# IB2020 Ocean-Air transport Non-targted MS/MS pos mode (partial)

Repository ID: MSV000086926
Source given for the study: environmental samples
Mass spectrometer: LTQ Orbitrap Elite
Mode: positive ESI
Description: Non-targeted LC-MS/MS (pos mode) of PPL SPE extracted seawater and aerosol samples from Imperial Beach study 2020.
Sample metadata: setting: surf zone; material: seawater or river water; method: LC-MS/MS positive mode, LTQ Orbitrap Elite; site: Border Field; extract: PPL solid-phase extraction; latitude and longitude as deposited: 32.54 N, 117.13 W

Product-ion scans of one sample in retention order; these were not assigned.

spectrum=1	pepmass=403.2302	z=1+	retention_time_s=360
# M/Z	abundance %
331.2083	8
345.1893	2
367.2813	1
371.1937	2
403.2330	100
$$$$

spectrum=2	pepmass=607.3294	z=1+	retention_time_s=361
# M/Z	abundance %
85.0092	1
91.0815	1
203.2080	1
287.1385	1
289.6931	1
325.1564	1
357.1800	3
358.1864	8
482.2610	4
495.9160	1
505.1223	1
535.0375	1
557.5681	1
607.3228	100
$$$$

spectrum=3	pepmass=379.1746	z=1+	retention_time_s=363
# M/Z	abundance %
241.1209	47
255.1369	47
259.0943	51
259.1322	48
273.1094	52
283.1324	48
301.1424	95
315.1583	50
319.1541	70
329.1377	64
333.1703	59
347.1106	86
347.1546	100
361.1651	92
$$$$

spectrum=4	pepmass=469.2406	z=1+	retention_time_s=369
# M/Z	abundance %
107.0848	57
163.0750	63
167.0692	63
187.0939	58
193.0453	54
210.1476	95
223.1121	53
245.1151	59
327.1232	56
343.1761	64
395.1468	65
409.1613	55
437.1387	100
451.2026	89
$$$$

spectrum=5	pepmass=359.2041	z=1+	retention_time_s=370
# M/Z	abundance %
359.1664	14
359.2028	100
$$$$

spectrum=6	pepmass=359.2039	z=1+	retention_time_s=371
# M/Z	abundance %
359.1668	15
359.2030	100
$$$$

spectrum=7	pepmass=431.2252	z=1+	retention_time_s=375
# M/Z	abundance %
128.0693	1
353.1719	1
387.1732	1
399.1451	1
413.1968	1
431.2214	100
$$$$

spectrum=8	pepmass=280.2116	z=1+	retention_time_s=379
# M/Z	abundance %
220.0961	51
220.1317	40
234.1148	26
234.1495	24
236.0247	38
248.0556	21
248.0900	100
248.1255	67
252.1039	30
260.0250	51
262.1466	23
262.1809	22
264.0215	33
278.0362	22
$$$$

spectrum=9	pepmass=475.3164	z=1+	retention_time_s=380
# M/Z	abundance %
475.2483	100
475.3136	32
$$$$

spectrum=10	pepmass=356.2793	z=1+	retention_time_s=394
# M/Z	abundance %
58.0647	9
84.0801	3
123.1163	15
140.1429	11
217.1422	4
356.2818	100
$$$$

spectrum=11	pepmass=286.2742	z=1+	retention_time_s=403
# M/Z	abundance %
269.1543	1
286.2741	100
$$$$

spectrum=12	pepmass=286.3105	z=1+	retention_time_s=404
# M/Z	abundance %
285.0694	3
285.2985	1
286.0683	9
286.0963	2
286.2736	18
286.3087	100
$$$$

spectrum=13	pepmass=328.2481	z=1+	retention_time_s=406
# M/Z	abundance %
327.0222	47
327.0845	16
327.1084	49
328.0257	100
328.0861	53
328.1181	85
328.2247	27
328.2623	23
328.3191	29
$$$$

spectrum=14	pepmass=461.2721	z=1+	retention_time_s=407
# M/Z	abundance %
64.0459	1
136.0867	1
154.8199	1
182.0936	1
203.1420	1
210.2452	1
237.8787	1
262.8714	1
356.3382	1
389.2494	8
403.9471	1
417.1885	1
429.1474	1
461.2652	100
$$$$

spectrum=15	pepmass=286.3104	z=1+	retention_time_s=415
# M/Z	abundance %
158.1900	2
286.3097	100
$$$$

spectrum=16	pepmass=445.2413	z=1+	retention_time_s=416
# M/Z	abundance %
95.0856	57
123.1169	100
218.9792	54
259.1307	54
260.0027	54
292.2628	66
339.1612	82
383.1819	84
399.1808	73
401.1917	98
427.1729	85
427.2169	77
432.0009	99
433.0006	56
$$$$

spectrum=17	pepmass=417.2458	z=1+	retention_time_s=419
# M/Z	abundance %
356.3149	1
417.2473	100
$$$$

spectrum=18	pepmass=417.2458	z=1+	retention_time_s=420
# M/Z	abundance %
417.2073	13
417.2468	100
$$$$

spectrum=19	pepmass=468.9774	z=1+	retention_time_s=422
# M/Z	abundance %
169.0127	6
174.0671	12
175.0747	5
176.0788	1
186.0154	2
300.9711	1
324.0623	1
326.9507	1
342.0726	1
468.9764	100
$$$$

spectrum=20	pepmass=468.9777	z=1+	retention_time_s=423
# M/Z	abundance %
169.0126	5
174.0670	12
175.0747	5
176.0784	1
186.0154	2
300.9709	1
308.2579	1
324.0615	1
326.9503	1
342.0721	1
438.2620	1
468.9763	100
$$$$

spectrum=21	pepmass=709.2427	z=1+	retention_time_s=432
# M/Z	abundance %
491.1237	1
492.1270	1
505.1795	1
549.1678	12
550.1719	7
551.1779	1
577.1877	1
633.2169	1
636.2125	3
637.2136	1
650.2249	1
677.2026	1
678.2238	1
709.2404	100
$$$$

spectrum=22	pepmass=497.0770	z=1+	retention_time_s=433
# M/Z	abundance %
89.0412	67
93.0691	49
105.0688	66
117.0691	63
119.0846	75
129.0691	57
131.0849	69
133.1006	82
143.0846	56
157.1008	71
211.1475	85
251.1444	56
349.0927	100
465.1708	50
$$$$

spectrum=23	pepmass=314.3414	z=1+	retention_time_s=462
# M/Z	abundance %
91.0537	1
179.1425	2
222.1847	1
296.1700	1
296.2008	1
314.3400	100
$$$$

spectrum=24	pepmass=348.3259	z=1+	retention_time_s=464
# M/Z	abundance %
91.0538	4
240.2676	1
242.1177	1
246.1484	1
255.2496	1
256.2627	8
274.1426	5
284.1268	1
288.1612	1
294.2416	1
312.3246	4
316.1541	4
330.2129	1
348.3282	100
$$$$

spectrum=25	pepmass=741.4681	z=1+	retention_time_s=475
# M/Z	abundance %
67.0568	2
116.8372	2
193.0426	2
206.9304	2
280.1525	2
315.0371	2
483.2655	2
521.2929	2
603.4734	2
657.2834	2
669.8539	2
681.4434	13
682.4456	5
741.4658	100
$$$$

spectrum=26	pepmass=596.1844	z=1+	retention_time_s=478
# M/Z	abundance %
104.1063	37
109.1002	16
184.0726	100
214.2381	22
214.2574	20
235.0915	16
248.9036	17
289.7684	16
294.9284	18
309.2424	91
327.2504	28
446.7395	20
564.2360	31
578.3990	28
$$$$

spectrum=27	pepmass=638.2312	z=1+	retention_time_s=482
# M/Z	abundance %
86.0960	4
104.1066	22
124.9990	2
184.0730	100
230.2458	2
236.1495	3
258.1087	1
289.1534	1
290.1577	1
291.1686	1
292.1718	2
492.3191	5
510.3427	11
$$$$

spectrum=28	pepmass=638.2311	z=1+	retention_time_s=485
# M/Z	abundance %
86.0960	4
104.1065	35
125.0001	2
184.0727	100
258.1101	3
290.1582	2
292.1745	2
309.2424	1
492.3097	4
510.3405	12
512.2712	2
$$$$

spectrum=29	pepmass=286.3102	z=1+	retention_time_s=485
# M/Z	abundance %
158.1900	1
286.3092	100
$$$$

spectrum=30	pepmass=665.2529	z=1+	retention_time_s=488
# M/Z	abundance %
70.9228	1
154.0865	1
180.1665	1
231.2137	1
273.9536	1
318.8497	1
366.2549	1
422.9259	1
470.7401	1
505.1779	12
506.1794	3
538.3323	3
634.2279	1
665.2503	100
$$$$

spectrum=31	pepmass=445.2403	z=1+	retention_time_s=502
# M/Z	abundance %
155.0101	1
445.2392	100
$$$$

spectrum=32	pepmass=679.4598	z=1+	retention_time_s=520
# M/Z	abundance %
679.4575	100
679.6010	3
$$$$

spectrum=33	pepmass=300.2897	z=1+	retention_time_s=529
# M/Z	abundance %
104.0700	4
300.2888	100
$$$$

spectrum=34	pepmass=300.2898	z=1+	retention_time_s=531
# M/Z	abundance %
104.0701	5
300.2888	100
$$$$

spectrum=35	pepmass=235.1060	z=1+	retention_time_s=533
# M/Z	abundance %
111.0533	22
151.0388	57
152.0420	3
235.1059	100
$$$$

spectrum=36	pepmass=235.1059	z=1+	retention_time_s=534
# M/Z	abundance %
111.0532	18
151.0386	46
152.0419	1
235.1055	100
$$$$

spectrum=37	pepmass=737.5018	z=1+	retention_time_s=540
# M/Z	abundance %
737.4996	100
$$$$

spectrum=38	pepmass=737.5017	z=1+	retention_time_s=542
# M/Z	abundance %
737.5002	100
737.6138	3
737.6623	3
$$$$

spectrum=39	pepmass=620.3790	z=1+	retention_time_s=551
# M/Z	abundance %
171.2936	61
206.4828	100
$$$$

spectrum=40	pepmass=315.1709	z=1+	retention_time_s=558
# M/Z	abundance %
114.9609	3
115.9671	2
116.9734	2
153.1019	3
154.1080	42
155.1117	3
170.0852	76
171.0887	6
181.0861	2
186.1644	4
216.1561	1
251.0577	1
283.1136	1
315.1701	100
$$$$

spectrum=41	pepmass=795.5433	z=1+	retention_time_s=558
# M/Z	abundance %
795.5410	100
$$$$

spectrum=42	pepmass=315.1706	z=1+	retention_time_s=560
# M/Z	abundance %
114.9608	3
153.1015	3
154.1080	34
170.0851	58
181.0860	2
186.1645	3
251.0573	3
255.1361	2
255.1737	2
269.1889	2
283.1116	5
283.1685	3
297.1838	3
315.1689	100
$$$$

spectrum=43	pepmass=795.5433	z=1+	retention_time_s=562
# M/Z	abundance %
795.5409	100
$$$$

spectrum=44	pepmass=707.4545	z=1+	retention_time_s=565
# M/Z	abundance %
184.0722	1
619.1955	1
635.2275	2
636.2247	1
677.2401	4
678.2422	2
693.2316	3
694.2285	1
707.4526	100
$$$$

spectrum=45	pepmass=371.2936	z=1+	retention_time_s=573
# M/Z	abundance %
135.1163	13
147.1163	8
149.1319	11
161.1319	8
215.1788	11
229.1939	8
235.1685	12
249.1843	8
261.1841	17
275.1997	15
325.3281	10
339.2336	10
339.2678	8
371.2967	100
$$$$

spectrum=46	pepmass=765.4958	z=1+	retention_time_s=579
# M/Z	abundance %
104.1066	1
184.0727	2
765.4940	100
$$$$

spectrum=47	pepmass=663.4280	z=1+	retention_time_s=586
# M/Z	abundance %
95.0481	4
109.1006	4
121.1008	4
124.9992	5
133.1006	4
165.0901	7
173.1321	4
184.0725	6
203.1419	4
207.1367	6
221.1520	5
222.1555	3
364.8289	4
663.4340	100
$$$$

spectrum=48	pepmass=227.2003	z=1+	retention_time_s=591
# M/Z	abundance %
226.0776	16
227.0840	100
227.1063	7
227.1414	9
227.1785	5
227.1993	34
$$$$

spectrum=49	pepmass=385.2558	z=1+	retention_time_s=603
# M/Z	abundance %
134.0808	2
353.2498	1
368.3876	3
385.2552	100
$$$$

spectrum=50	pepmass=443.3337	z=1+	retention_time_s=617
# M/Z	abundance %
125.0960	1
443.3324	100
$$$$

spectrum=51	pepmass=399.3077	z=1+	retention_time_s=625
# M/Z	abundance %
399.2589	19
399.3091	100
$$$$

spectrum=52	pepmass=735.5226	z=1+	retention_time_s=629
# M/Z	abundance %
122.0709	1
149.0622	1
184.0725	2
498.3769	1
735.5202	100
$$$$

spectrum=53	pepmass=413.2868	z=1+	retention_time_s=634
# M/Z	abundance %
396.4178	1
413.2811	100
$$$$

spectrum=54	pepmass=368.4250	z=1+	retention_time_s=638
# M/Z	abundance %
367.1055	1
368.0591	3
368.1108	14
368.4237	100
$$$$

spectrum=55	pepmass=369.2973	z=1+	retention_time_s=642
# M/Z	abundance %
338.3027	1
369.2964	100
$$$$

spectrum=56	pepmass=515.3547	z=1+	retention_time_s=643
# M/Z	abundance %
89.0590	1
95.0846	1
107.0846	1
109.1002	1
121.1002	1
124.9991	1
125.0957	1
135.1163	1
149.0943	1
161.1308	1
169.0249	1
503.9968	1
515.3495	100
$$$$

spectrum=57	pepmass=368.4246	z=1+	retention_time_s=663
# M/Z	abundance %
368.0606	2
368.1124	10
368.4236	100
$$$$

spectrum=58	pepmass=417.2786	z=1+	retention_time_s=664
# M/Z	abundance %
402.1795	88
403.1897	100
$$$$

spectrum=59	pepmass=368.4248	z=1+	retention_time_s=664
# M/Z	abundance %
367.0999	13
368.1054	100
$$$$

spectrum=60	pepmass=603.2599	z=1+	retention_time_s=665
# M/Z	abundance %
62.9895	5
79.9480	6
131.8945	6
155.9449	6
157.0639	7
170.8101	7
191.0741	7
191.2068	7
231.7487	6
246.0100	7
266.8365	6
368.1003	10
543.2245	11
603.2618	100
$$$$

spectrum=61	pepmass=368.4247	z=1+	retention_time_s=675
# M/Z	abundance %
368.1108	7
368.4242	100
$$$$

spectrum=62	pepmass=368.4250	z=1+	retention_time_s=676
# M/Z	abundance %
368.1100	8
368.4236	100
$$$$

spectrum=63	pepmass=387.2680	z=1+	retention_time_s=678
# M/Z	abundance %
370.1192	28
371.1259	40
372.1329	75
373.1428	100
374.1481	59
$$$$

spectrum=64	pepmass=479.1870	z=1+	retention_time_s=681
# M/Z	abundance %
246.0905	36
247.0982	16
260.1060	65
261.1139	31
274.1216	52
275.1292	19
316.1682	27
339.0545	16
395.1172	16
419.2927	16
451.1639	76
456.1694	37
474.1798	100
479.1847	20
$$$$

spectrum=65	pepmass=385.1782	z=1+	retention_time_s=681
# M/Z	abundance %
95.0848	1
301.1924	1
385.1815	100
$$$$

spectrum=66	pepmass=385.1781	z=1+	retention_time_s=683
# M/Z	abundance %
383.9992	2
384.1364	12
384.3291	2
385.1383	100
385.1841	65
385.2486	3
385.2897	17
$$$$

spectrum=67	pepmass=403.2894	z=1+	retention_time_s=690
# M/Z	abundance %
83.0848	4
171.0797	9
173.0954	58
213.1271	4
223.1123	3
263.1418	10
265.1577	14
291.1718	5
305.1852	3
306.1979	7
319.2048	6
347.1361	3
387.2574	4
403.2945	100
$$$$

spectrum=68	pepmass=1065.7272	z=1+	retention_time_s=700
# M/Z	abundance %
78.8883	2
101.9669	2
122.0588	2
159.0672	2
348.8395	2
364.3673	3
396.2866	2
467.8082	2
477.2888	3
505.5969	2
833.0444	2
929.6514	2
1065.7218	100
$$$$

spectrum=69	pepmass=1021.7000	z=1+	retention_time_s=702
# M/Z	abundance %
125.0811	1
170.9426	1
192.7780	1
269.2285	1
271.6988	1
283.2630	1
284.2660	2
429.9724	1
574.5434	1
732.3341	1
767.4697	1
788.5455	1
937.1215	1
1021.6964	100
$$$$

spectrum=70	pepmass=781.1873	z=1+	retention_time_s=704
# M/Z	abundance %
59.0304	2
64.9074	2
76.9676	2
126.8993	2
132.9091	2
241.8699	2
256.1574	2
478.5493	2
622.3374	2
668.6212	2
753.2859	2
781.1846	100
$$$$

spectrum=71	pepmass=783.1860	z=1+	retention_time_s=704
# M/Z	abundance %
81.9498	1
85.0471	1
116.0680	1
122.0719	1
124.9740	1
156.8651	1
224.2302	1
413.4630	1
452.3335	1
528.9927	1
555.2144	2
737.1919	1
780.1701	1
783.1833	100
$$$$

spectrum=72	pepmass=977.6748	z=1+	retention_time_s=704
# M/Z	abundance %
51.9463	1
55.9293	1
63.9094	1
98.9440	1
235.2421	1
243.0882	1
549.3716	1
614.7475	1
629.0795	1
663.8266	1
925.2436	1
961.2094	1
977.6695	100
$$$$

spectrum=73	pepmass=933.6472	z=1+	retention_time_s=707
# M/Z	abundance %
130.9217	1
158.0814	1
218.1024	1
230.1923	1
283.2630	1
294.7513	1
311.2907	1
333.9597	1
392.0909	1
450.8094	1
464.0724	1
477.7966	1
724.8185	1
933.6435	100
$$$$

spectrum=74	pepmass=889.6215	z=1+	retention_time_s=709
# M/Z	abundance %
529.2721	1
889.6180	100
$$$$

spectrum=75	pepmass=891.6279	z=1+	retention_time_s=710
# M/Z	abundance %
66.9531	4
78.9041	5
87.9953	5
88.9186	5
123.1367	5
150.0297	5
220.2068	5
328.0715	6
347.2589	5
416.1125	5
459.9160	5
529.2761	19
561.5751	5
891.6266	100
$$$$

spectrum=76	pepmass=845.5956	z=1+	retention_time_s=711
# M/Z	abundance %
845.5925	100
845.7297	3
845.7937	3
$$$$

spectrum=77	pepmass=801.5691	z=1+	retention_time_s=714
# M/Z	abundance %
801.5662	100
801.6934	4
801.7505	3
$$$$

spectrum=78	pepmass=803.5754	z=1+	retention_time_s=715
# M/Z	abundance %
93.0695	6
95.0853	7
109.1010	7
117.0697	6
127.0833	4
197.8208	4
298.3544	5
428.2279	4
477.3578	4
490.3004	4
595.4666	8
619.0936	4
629.3551	4
803.5757	100
$$$$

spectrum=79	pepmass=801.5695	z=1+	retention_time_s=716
# M/Z	abundance %
58.9670	2
75.9823	3
77.8808	2
77.9319	3
116.9531	2
141.1093	3
178.8954	3
184.0723	14
247.1880	4
272.8647	3
408.8347	3
593.2577	4
782.8279	3
801.5688	100
$$$$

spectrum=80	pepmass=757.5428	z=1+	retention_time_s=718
# M/Z	abundance %
167.0545	1
221.0810	1
225.0412	1
227.1995	2
239.0943	1
299.0609	3
359.0264	2
665.4741	1
757.5399	100
$$$$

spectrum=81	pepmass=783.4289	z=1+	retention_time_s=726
# M/Z	abundance %
230.9932	2
270.9847	11
273.1791	9
274.1828	1
288.9949	3
307.2218	1
329.0270	5
453.2818	1
555.2184	100
556.2215	26
557.2199	3
783.4253	47
$$$$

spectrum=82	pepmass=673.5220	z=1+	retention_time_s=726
# M/Z	abundance %
104.1061	1
104.9613	1
117.0590	1
134.8424	1
139.9517	1
240.9692	1
332.1394	1
348.7671	1
384.9506	1
385.2356	1
463.2731	1
471.6613	1
571.4382	10
673.5191	100
$$$$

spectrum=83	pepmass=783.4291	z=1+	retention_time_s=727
# M/Z	abundance %
230.9927	2
270.9848	10
273.1791	10
274.1817	1
288.9954	2
307.2246	1
329.0263	5
453.2819	2
555.2186	100
556.2217	30
557.2194	4
783.4258	45
$$$$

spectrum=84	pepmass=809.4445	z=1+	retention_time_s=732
# M/Z	abundance %
270.9844	19
273.1780	6
288.9951	2
299.1950	10
325.2340	2
329.0258	9
453.2796	3
495.1781	2
555.2182	100
556.2183	5
581.2336	57
582.2333	3
636.8712	2
809.4401	76
$$$$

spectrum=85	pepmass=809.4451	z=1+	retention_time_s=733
# M/Z	abundance %
147.9073	1
270.9844	16
273.1797	7
288.9946	3
299.1945	10
329.0264	10
453.2811	2
523.1399	1
555.2182	100
556.2208	7
581.2336	65
581.3004	1
582.2378	4
809.4393	77
$$$$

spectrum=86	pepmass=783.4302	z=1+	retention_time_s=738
# M/Z	abundance %
230.9925	1
270.9851	11
273.1793	10
274.1826	1
288.9945	2
307.2248	1
329.0268	6
453.2805	2
555.2189	100
556.2220	25
557.2192	3
783.4263	49
$$$$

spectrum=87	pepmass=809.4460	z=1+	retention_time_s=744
# M/Z	abundance %
230.9944	2
249.0047	2
270.9855	19
273.1774	5
288.9969	4
299.1955	9
329.0271	11
453.2843	2
555.2193	100
556.2244	13
581.2348	61
582.2380	8
583.2477	2
809.4423	70
$$$$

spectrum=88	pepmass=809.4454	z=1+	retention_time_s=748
# M/Z	abundance %
230.9934	2
270.9853	21
273.1788	7
288.9964	3
299.1951	10
329.0268	10
553.2025	2
555.2193	100
556.2176	4
581.2347	67
582.2338	3
583.2481	2
583.4218	2
809.4407	76
$$$$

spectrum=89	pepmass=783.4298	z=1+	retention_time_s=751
# M/Z	abundance %
230.9918	2
270.9849	11
273.1792	10
274.1834	1
288.9953	2
307.2235	1
329.0261	5
453.2794	2
555.2183	100
556.2213	23
783.4250	46
$$$$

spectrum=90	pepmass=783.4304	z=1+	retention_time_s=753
# M/Z	abundance %
230.9921	1
270.9849	12
273.1792	9
274.1832	1
288.9951	2
307.2237	1
329.0265	5
453.2776	1
555.2189	100
556.2221	22
783.4256	46
$$$$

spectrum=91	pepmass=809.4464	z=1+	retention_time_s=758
# M/Z	abundance %
230.9921	2
231.9638	3
270.9847	18
273.1784	9
282.9999	2
288.9944	5
299.1945	11
329.0261	11
453.2801	2
555.2184	100
556.2133	5
581.2343	67
582.2311	3
809.4404	77
$$$$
